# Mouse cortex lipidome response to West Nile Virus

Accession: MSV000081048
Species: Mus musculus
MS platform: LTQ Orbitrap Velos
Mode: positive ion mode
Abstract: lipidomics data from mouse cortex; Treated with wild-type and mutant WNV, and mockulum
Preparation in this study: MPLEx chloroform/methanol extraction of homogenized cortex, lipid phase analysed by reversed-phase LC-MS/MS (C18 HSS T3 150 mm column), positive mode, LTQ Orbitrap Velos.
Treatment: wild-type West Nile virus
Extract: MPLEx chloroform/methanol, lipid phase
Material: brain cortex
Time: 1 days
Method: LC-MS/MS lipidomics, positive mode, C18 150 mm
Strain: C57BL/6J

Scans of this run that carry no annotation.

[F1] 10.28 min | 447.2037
big peaks (20-100%) at m/z 353.1541; 391.0753.
small peaks (0-5%) at m/z 141.0358; 289.1135; 297.1189; 307.2181; 335.0634; 362.2146; 392.0096; 403.2196; 429.2784; 430.2644; 431.1724.

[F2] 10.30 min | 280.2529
big peaks (20-100%) at m/z 245.1606; 263.1559.
mid-size peaks (5-20%) at m/z 262.1566.
small peaks (0-5%) at m/z 142.1058; 151.1191; 163.0208; 164.1100; 170.1364; 178.1653; 179.1667; 184.1277; 210.1933; 221.1034; 223.1129; 224.1638; 235.1069; 243.2081; 244.0962.

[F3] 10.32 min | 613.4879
big peaks (20-100%) at m/z 318.1938; 355.0798; 356.0250; 357.1134; 358.1369; 527.1660; 595.3708; 596.3257.
mid-size peaks (5-20%) at m/z 222.1330; 267.1287; 442.4118; 509.1931; 528.1419; 529.2062; 557.3236; 568.4542; 577.3989; 580.1662.

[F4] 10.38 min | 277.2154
big peaks (20-100%) at m/z 145.0703; 155.1114; 163.1929; 203.1098; 241.2542; 259.2019.
mid-size peaks (5-20%) at m/z 85.0260; 121.1184; 133.0089; 143.0012; 149.1850; 151.0380; 165.0548; 171.1030; 191.0754; 213.1884; 217.1973; 234.1219.

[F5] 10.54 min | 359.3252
big peaks (20-100%) at m/z 125.0959; 206.0722; 233.0833; 279.2307; 341.1754.
mid-size peaks (5-20%) at m/z 128.9532; 154.1222; 155.1414; 166.0407; 207.0763; 260.0885; 261.2198; 291.2416; 296.2580; 314.1655; 318.2311; 327.2202; 342.1616.

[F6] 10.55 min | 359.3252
big peaks (20-100%) at m/z 314.2031.
mid-size peaks (5-20%) at m/z 233.0533; 296.2124; 341.2465.
small peaks (0-5%) at m/z 246.0325; 247.0689; 278.3213; 313.0247; 327.1865; 342.1708.

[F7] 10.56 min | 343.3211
big peaks (20-100%) at m/z 325.2125.
mid-size peaks (5-20%) at m/z 96.1320; 109.1007; 177.9534; 178.1830; 243.0978.

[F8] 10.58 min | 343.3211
big peaks (20-100%) at m/z 325.1742.
mid-size peaks (5-20%) at m/z 243.0095; 279.3043; 280.2040; 298.2817; 299.1150.
small peaks (0-5%) at m/z 151.1954; 229.1085; 231.0479; 240.2502; 271.0765; 272.2697; 287.0920; 295.1224; 297.1132; 307.0247; 311.1978; 326.3950.

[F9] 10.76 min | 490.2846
big peaks (20-100%) at m/z 195.0160; 445.3451; 472.2216; 473.3359; 481.5666.
mid-size peaks (5-20%) at m/z 289.1662; 318.2618; 319.3353; 360.3082; 384.3398; 402.2989; 412.4422; 427.2391; 430.4114; 432.0684; 454.1945; 455.2668; 471.3371.

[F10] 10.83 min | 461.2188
big peaks (20-100%) at m/z 165.0305; 353.1863; 405.1573; 461.2199.
mid-size peaks (5-20%) at m/z 241.0615; 297.1241.
small peaks (0-5%) at m/z 109.0409; 128.9529; 147.1167; 164.9202; 175.0873; 349.0930.

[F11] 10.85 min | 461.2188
big peaks (20-100%) at m/z 353.1783; 405.1249.
mid-size peaks (5-20%) at m/z 297.1570; 443.1935; 444.3477.
small peaks (0-5%) at m/z 164.9641; 241.1611; 341.3749; 349.1933; 354.1139; 363.3968; 391.8174; 406.3085; 416.2822; 427.2702; 429.2428.

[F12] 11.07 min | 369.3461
big peaks (20-100%) at m/z 327.0774.
mid-size peaks (5-20%) at m/z 227.0465; 313.1198; 328.0790; 369.3485.
small peaks (0-5%) at m/z 95.9570; 110.1446; 151.0425; 161.0963; 165.9893; 166.0772; 174.9247; 265.1080; 275.7789; 307.1217; 324.4010; 334.9450; 351.1517.

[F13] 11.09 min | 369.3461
big peaks (20-100%) at m/z 227.0587; 313.0663; 324.2988; 327.1488; 351.2767; 352.2500.
mid-size peaks (5-20%) at m/z 99.9925; 226.1119; 267.1273; 271.1980; 278.2070; 283.1516; 296.2780; 309.2986; 323.2666; 326.3706; 333.1570; 337.2615.

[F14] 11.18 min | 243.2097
big peaks (20-100%) at m/z 131.0696; 145.0300; 147.0931; 159.0650; 161.0874; 173.0719; 187.0764; 201.0700; 215.1046.
mid-size peaks (5-20%) at m/z 119.0487; 121.0800; 133.1172; 135.0332; 175.0620.
small peaks (0-5%) at m/z 109.0909; 123.1168; 163.1249; 177.1814.

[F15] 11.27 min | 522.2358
big peaks (20-100%) at m/z 449.1711; 459.3439; 462.1871; 504.3848; 505.1497; 513.5948.
mid-size peaks (5-20%) at m/z 201.1879; 224.0263; 225.1502; 334.3243; 448.3752; 464.3381; 477.1901; 478.1719; 486.4435; 487.3518; 503.1406; 506.0830.

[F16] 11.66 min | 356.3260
big peaks (20-100%) at m/z 292.2598; 311.2865; 318.1989; 338.2638; 339.2961.
mid-size peaks (5-20%) at m/z 218.1966; 269.0175; 270.8716; 275.2919; 283.1687; 293.2601; 299.2214; 310.2814; 313.2189; 322.3939; 324.1492; 340.0556; 341.1175.

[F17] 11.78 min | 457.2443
big peaks (20-100%) at m/z 156.1378; 157.1413.
mid-size peaks (5-20%) at m/z 120.0220; 128.9530; 181.2165; 191.7748; 193.1620; 304.0458; 334.8391; 339.1796; 363.2699; 379.3701; 381.0057; 425.9207.

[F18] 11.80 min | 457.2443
big peaks (20-100%) at m/z 156.0562; 372.1113; 399.2859; 412.2271; 439.2700; 440.2419.
mid-size peaks (5-20%) at m/z 157.1215; 234.0944; 265.1490; 281.0851; 304.1267; 312.2308; 327.2068; 374.2217; 375.2826; 377.2218; 397.1249; 421.3029.

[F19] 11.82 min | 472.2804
big peaks (20-100%) at m/z 387.0146; 399.1752; 409.2142; 412.2214; 427.3248; 454.2245; 455.1980.
mid-size peaks (5-20%) at m/z 205.9581; 263.0583; 290.0813; 305.1891; 315.1025; 339.1107; 369.1489; 385.1482; 413.7691; 428.2722; 436.2674.

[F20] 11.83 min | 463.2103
big peaks (20-100%) at m/z 114.0504; 128.9530; 164.9199; 233.0854; 240.7348; 265.9133; 266.1035; 277.1314; 296.7964; 341.9295; 363.3133; 367.1000; 374.0745; 387.0000.

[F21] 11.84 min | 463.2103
big peaks (20-100%) at m/z 407.1184; 417.4315; 418.2982; 431.3237; 445.1111; 446.1048.
mid-size peaks (5-20%) at m/z 164.9471; 197.0897; 223.0210; 319.2308; 358.3511; 373.1872; 400.1579; 400.7893; 405.3961; 413.3350; 419.1904; 454.1192.

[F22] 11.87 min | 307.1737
big peaks (20-100%) at m/z 208.0181; 224.0772; 290.1580.
mid-size peaks (5-20%) at m/z 170.0653.
small peaks (0-5%) at m/z 151.1145; 206.0445; 207.1271; 222.1450; 223.2062; 225.2623; 289.1492.

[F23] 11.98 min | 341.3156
big peaks (20-100%) at m/z 296.1324; 323.2359; 324.2164.
mid-size peaks (5-20%) at m/z 225.2278; 251.0350; 267.2971; 269.2866; 278.2813; 281.1982; 296.9660; 306.1578; 325.0909.
small peaks (0-5%) at m/z 125.0540; 128.9789; 172.0845; 199.1667; 256.0180; 271.0285.

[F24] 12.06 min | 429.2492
big peaks (20-100%) at m/z 98.9840; 208.9524.
mid-size peaks (5-20%) at m/z 318.9211; 341.0165; 359.0274.
small peaks (0-5%) at m/z 149.0446; 167.0557; 201.9646; 225.0430; 233.0831; 280.2555; 371.1583; 400.7598; 411.2175.

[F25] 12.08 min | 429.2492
big peaks (20-100%) at m/z 318.8800.
mid-size peaks (5-20%) at m/z 208.9213; 340.9991; 411.2730.
small peaks (0-5%) at m/z 233.0739; 281.2560; 319.8925; 366.3810; 371.0318; 383.2459; 384.1992; 397.1281.

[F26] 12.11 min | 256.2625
big peaks (20-100%) at m/z 228.2437; 238.1603; 239.2676.
mid-size peaks (5-20%) at m/z 113.9912; 116.1043; 149.9962; 152.1720; 158.0096; 164.0901; 192.1621; 196.0500; 210.1727; 211.0899.
small peaks (0-5%) at m/z 81.0797; 139.1276.

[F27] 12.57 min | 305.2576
big peaks (20-100%) at m/z 206.0458; 222.0852; 287.1775; 288.1198.
mid-size peaks (5-20%) at m/z 170.0970; 235.1190; 289.1643.
small peaks (0-5%) at m/z 135.0648; 193.0429; 201.1437; 217.0568; 217.9728; 221.2568; 245.0881; 259.2474; 260.2005; 269.1176; 270.2241.

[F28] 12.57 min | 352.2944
big peaks (20-100%) at m/z 194.0675; 277.0851; 278.0887.
mid-size peaks (5-20%) at m/z 193.0639; 260.0784; 270.2409.
small peaks (0-5%) at m/z 97.0650; 122.8914; 128.9530; 130.0870; 133.0293; 214.1418; 234.0617; 249.9746; 252.1476; 307.2395.

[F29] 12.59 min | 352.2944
big peaks (20-100%) at m/z 278.1011.
mid-size peaks (5-20%) at m/z 277.0682; 280.1452; 289.2920; 292.0572; 296.1808; 334.2792; 335.2340.
small peaks (0-5%) at m/z 115.0254; 123.0530; 222.2578; 252.2484; 255.2835; 264.1750; 282.1813; 292.9791; 307.3057; 308.0856.

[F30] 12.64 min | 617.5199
big peaks (20-100%) at m/z 320.2126; 581.4287; 599.5411; 600.3831.
mid-size peaks (5-20%) at m/z 235.9746; 410.3806; 432.7765; 437.2147; 476.1194; 477.1453; 533.1664; 547.9858; 554.4906; 558.1382; 559.2656; 572.6720; 601.0212; 608.8060.

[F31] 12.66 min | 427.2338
big peaks (20-100%) at m/z 101.0595; 111.0437; 128.9529; 129.0542; 342.2366.
small peaks (0-5%) at m/z 93.0384; 111.9339; 131.0977; 147.0648; 206.1777; 257.0890; 269.2107; 340.2207; 342.1718; 342.1847.

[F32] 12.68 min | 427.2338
big peaks (20-100%) at m/z 128.9292; 269.0951; 287.2373; 342.1852.
mid-size peaks (5-20%) at m/z 409.2185.
small peaks (0-5%) at m/z 111.0033; 141.0521; 146.9824; 185.0482; 251.2404; 268.0795; 286.2616; 315.2968; 367.2970; 381.2534; 382.1791; 410.2327.

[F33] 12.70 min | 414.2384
big peaks (20-100%) at m/z 313.1437; 336.1668; 352.1487; 354.1654; 369.2968; 396.2994.
mid-size peaks (5-20%) at m/z 129.0275; 185.1584; 255.1247; 256.1441; 270.2511; 314.1457; 325.2653; 368.3565; 379.2461; 397.3067; 405.7413; 412.3179.

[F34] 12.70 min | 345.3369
big peaks (20-100%) at m/z 246.1461; 313.2240.
mid-size peaks (5-20%) at m/z 106.8574; 108.0442; 128.9529; 143.0144; 219.2392; 293.3574; 327.2262; 332.2799.

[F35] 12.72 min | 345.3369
big peaks (20-100%) at m/z 246.1786; 282.2966; 298.1488; 313.2604; 327.2602.
mid-size peaks (5-20%) at m/z 125.1283; 158.9573; 191.0335; 198.1503; 232.1407; 263.1028; 274.0800; 275.0404; 280.2330; 292.0153; 300.1720; 309.1874; 328.9763.

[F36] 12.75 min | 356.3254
big peaks (20-100%) at m/z 267.0505; 269.0466; 284.1358; 311.2625; 321.3961; 338.3220; 339.2483.
mid-size peaks (5-20%) at m/z 128.1260; 175.1062; 242.2295; 245.1068; 255.1103; 287.2797; 298.0761; 303.3310; 318.1920; 322.1068; 324.3835.

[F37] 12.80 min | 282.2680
big peaks (20-100%) at m/z 247.2246; 265.2455.
mid-size peaks (5-20%) at m/z 246.2711; 264.2236.
small peaks (0-5%) at m/z 127.9546; 137.1651; 149.1427; 151.1038; 156.0987; 163.0902; 165.1135; 170.2062; 177.1909; 184.2092; 198.2231; 212.1784; 226.2526; 240.2208.

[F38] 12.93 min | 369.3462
big peaks (20-100%) at m/z 327.0771.
mid-size peaks (5-20%) at m/z 128.9531; 369.3494.
small peaks (0-5%) at m/z 106.8550; 107.0811; 188.0057; 221.2799; 280.2543.

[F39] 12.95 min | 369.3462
big peaks (20-100%) at m/z 296.2267; 313.1131; 324.2093; 327.1308; 351.2658.
mid-size peaks (5-20%) at m/z 215.1678; 281.2547; 285.1217; 287.1846; 291.1917; 292.2377; 293.2256; 295.3074; 311.0882; 323.2612; 333.1344; 341.1677; 352.2433.

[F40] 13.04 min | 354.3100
big peaks (20-100%) at m/z 103.0891; 175.0329; 267.1199; 296.1977; 309.3339; 318.2262; 337.2492.
mid-size peaks (5-20%) at m/z 112.0060; 145.1790; 173.9646; 226.0959; 270.1020; 280.2447; 298.0728; 308.2450; 326.1242; 336.2293.
small peaks (0-5%) at m/z 297.0288.

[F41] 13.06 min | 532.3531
big peaks (20-100%) at m/z 375.1713; 431.2340; 487.2965.
mid-size peaks (5-20%) at m/z 532.3542.
small peaks (0-5%) at m/z 319.1089.

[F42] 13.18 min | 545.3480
big peaks (20-100%) at m/z 403.3743; 426.3589; 447.2944; 460.2195; 481.2505; 484.2827; 485.5325; 500.8507; 527.3339.
mid-size peaks (5-20%) at m/z 247.0215; 374.9614; 463.1546; 482.5148; 499.5058; 503.2240; 510.3308; 528.1815; 528.8204.

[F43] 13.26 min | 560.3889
big peaks (20-100%) at m/z 487.3579; 497.4102; 499.6599; 515.3539; 542.2649; 543.3828.
mid-size peaks (5-20%) at m/z 281.1072; 320.2080; 321.2015; 403.1939; 430.4051; 435.4008; 445.4590; 475.0633; 479.4947; 502.2971; 525.3943; 560.3954.

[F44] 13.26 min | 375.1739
big peaks (20-100%) at m/z 263.0463; 319.1090; 375.1712.

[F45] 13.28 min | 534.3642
big peaks (20-100%) at m/z 376.1742; 377.1771; 432.2368; 433.2399; 489.3023.
mid-size peaks (5-20%) at m/z 375.1711; 431.2311; 488.2967; 534.3611.
small peaks (0-5%) at m/z 91.9413; 96.0931; 147.8449; 153.0689; 193.1567; 217.9134; 263.0377; 319.1075; 474.8696.

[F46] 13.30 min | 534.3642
big peaks (20-100%) at m/z 489.2949.
mid-size peaks (5-20%) at m/z 432.2726; 433.2358; 488.3324.

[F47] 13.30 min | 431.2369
big peaks (20-100%) at m/z 98.9840; 208.9524; 319.1085; 375.1707.
mid-size peaks (5-20%) at m/z 210.9494; 233.0832; 263.0455.
small peaks (0-5%) at m/z 206.0729; 223.0989; 257.0563; 318.9231; 320.9185; 361.0255; 399.2198; 413.0752; 414.3361; 431.2404.

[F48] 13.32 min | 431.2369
big peaks (20-100%) at m/z 320.8673; 375.1111.
mid-size peaks (5-20%) at m/z 318.8908.
small peaks (0-5%) at m/z 208.9175; 210.8705; 223.1225; 399.2892.

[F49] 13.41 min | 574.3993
big peaks (20-100%) at m/z 487.3208; 511.3759; 516.3218; 529.3331; 556.4471.
mid-size peaks (5-20%) at m/z 122.9253; 349.3720; 486.2472; 489.0296; 492.2169; 512.3213; 515.5293; 534.3941; 537.4926; 538.3701; 542.4193; 557.3016; 565.4489.

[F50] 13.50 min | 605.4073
big peaks (20-100%) at m/z 546.3641; 547.3071.
mid-size peaks (5-20%) at m/z 265.2144; 321.3145; 587.4385.
small peaks (0-5%) at m/z 247.2508; 267.2751; 471.2367; 519.3770; 520.1577; 529.3992; 531.5724; 539.8018; 545.4242; 549.3948; 560.4030; 562.2991; 588.4202.

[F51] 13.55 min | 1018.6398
big peaks (20-100%) at m/z 531.3329; 532.2368.
mid-size peaks (5-20%) at m/z 597.4061; 734.2096; 757.7841; 866.3647; 878.6991; 931.5908; 932.4182; 933.5612; 974.7533; 1000.5110; 1001.3666.
small peaks (0-5%) at m/z 801.2031; 833.8671; 957.4849; 963.1211; 1015.0365.

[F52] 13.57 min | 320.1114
big peaks (20-100%) at m/z 263.0461; 264.0495; 320.1122.
small peaks (0-5%) at m/z 303.1696.

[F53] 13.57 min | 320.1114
big peaks (20-100%) at m/z 263.0693; 264.0838.

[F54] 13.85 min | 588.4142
big peaks (20-100%) at m/z 487.2762; 498.5321; 503.0783; 530.2429; 531.2752; 543.3135; 543.9821; 545.2117; 553.1851; 570.3996; 571.3914.
mid-size peaks (5-20%) at m/z 488.2618; 489.2842; 491.4383; 504.1006; 548.3600; 552.3295; 569.4623.

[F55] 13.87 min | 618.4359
big peaks (20-100%) at m/z 533.2827; 559.3273; 573.4202; 600.3011.
mid-size peaks (5-20%) at m/z 291.2019; 438.2591; 447.3073; 477.1797; 485.3983; 520.6269; 529.3657; 555.2540; 558.1816; 610.0283.
small peaks (0-5%) at m/z 309.1886; 531.3926; 574.3387; 601.2917.

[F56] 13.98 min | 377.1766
big peaks (20-100%) at m/z 264.0493; 265.0514; 320.1117; 321.1145; 377.1770.
mid-size peaks (5-20%) at m/z 263.0457.
small peaks (0-5%) at m/z 294.1047; 319.1085.

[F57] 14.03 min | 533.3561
big peaks (20-100%) at m/z 375.1711; 376.1744; 431.2331; 432.2371; 488.2997.
mid-size peaks (5-20%) at m/z 533.3576.
small peaks (0-5%) at m/z 319.1072; 320.1136; 487.2957.

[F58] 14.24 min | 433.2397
big peaks (20-100%) at m/z 98.9841; 210.9497.
mid-size peaks (5-20%) at m/z 208.9526; 244.9972; 377.1777.
small peaks (0-5%) at m/z 147.1163; 212.9464; 223.0506; 320.9190; 321.0285; 321.1158; 322.9160; 376.1730; 377.0901; 433.2433.

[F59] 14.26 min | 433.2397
big peaks (20-100%) at m/z 376.1746; 377.1218.
mid-size peaks (5-20%) at m/z 320.8798; 322.9441.
small peaks (0-5%) at m/z 210.8835; 318.8410; 321.9516; 375.1860; 377.7394; 415.3157; 416.4286.

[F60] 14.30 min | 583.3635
big peaks (20-100%) at m/z 498.2196; 509.3825; 510.2438; 525.3149; 538.3942; 565.3314; 566.2296; 583.3638.
mid-size peaks (5-20%) at m/z 382.2094; 428.3666; 473.1988; 489.3705; 494.3483; 537.3017; 539.5317; 541.1386; 571.7815; 575.0479.
